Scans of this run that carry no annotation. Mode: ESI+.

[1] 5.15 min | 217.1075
strong (>30%): 97.9949 105.0346 140.1202 179.0057 190.1023 197.0137 207.0652 212.9937 215.0234 215.0555

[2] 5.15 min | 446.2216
strong (>30%): 130.1328 132.1183 133.1084 155.0786 233.0835 287.0576 309.1319 407.0610 409.0551 418.2036

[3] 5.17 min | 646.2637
strong (>30%): 149.0626 315.1264 331.1550 335.1788 337.1048
medium (5-30%): 151.0699 333.2056 365.1390 563.9376 611.2109

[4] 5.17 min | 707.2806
strong (>30%): 337.1061 365.1382 366.1388
medium (5-30%): 167.9936 205.0849 215.0584 367.1457 532.9650 544.4482 671.2245

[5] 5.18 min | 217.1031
strong (>30%): 105.0353 111.1168 130.0739 171.9639 179.0049 195.0524 200.0913 215.0250 217.1031
medium (5-30%): 106.0377

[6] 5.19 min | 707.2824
strong (>30%): 247.2745 277.1424 337.1040 365.1381 409.0612
medium (5-30%): 107.0479 264.1089 391.2583 407.0536 427.0346

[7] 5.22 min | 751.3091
strong (>30%): 437.1955
medium (5-30%): 177.1057 265.0497 286.9163 337.1016 410.0568 415.9142 438.2011 488.0100 700.6005

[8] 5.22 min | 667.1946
strong (>30%): 353.0805 354.0793
medium (5-30%): 113.9106 125.0652 205.1077 247.1462 365.1337 467.0266 587.9655 629.0557

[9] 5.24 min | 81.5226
strong (>30%): 79.0179

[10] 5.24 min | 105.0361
strong (>30%): 105.0366 105.0537 105.0613
medium (5-30%): 104.0438 105.0700

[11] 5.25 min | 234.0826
strong (>30%): 137.0989 140.9166 163.0046 165.0744 181.1012 186.0893 193.0102 209.9642 217.1155 234.0858

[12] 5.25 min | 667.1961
strong (>30%): 337.1118 353.0797
medium (5-30%): 209.1182 211.0457 237.1065 338.1094 339.2194 352.2027 356.0900 439.0880

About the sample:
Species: Homo sapiens
MS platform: maXis
Study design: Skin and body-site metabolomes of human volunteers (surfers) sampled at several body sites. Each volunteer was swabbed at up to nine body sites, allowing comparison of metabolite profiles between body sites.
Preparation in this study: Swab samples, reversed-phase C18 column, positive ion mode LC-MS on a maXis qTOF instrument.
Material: swab, eye
Method: C18 column, positive mode, maXis
Title: Surferbiome Morocco
Repository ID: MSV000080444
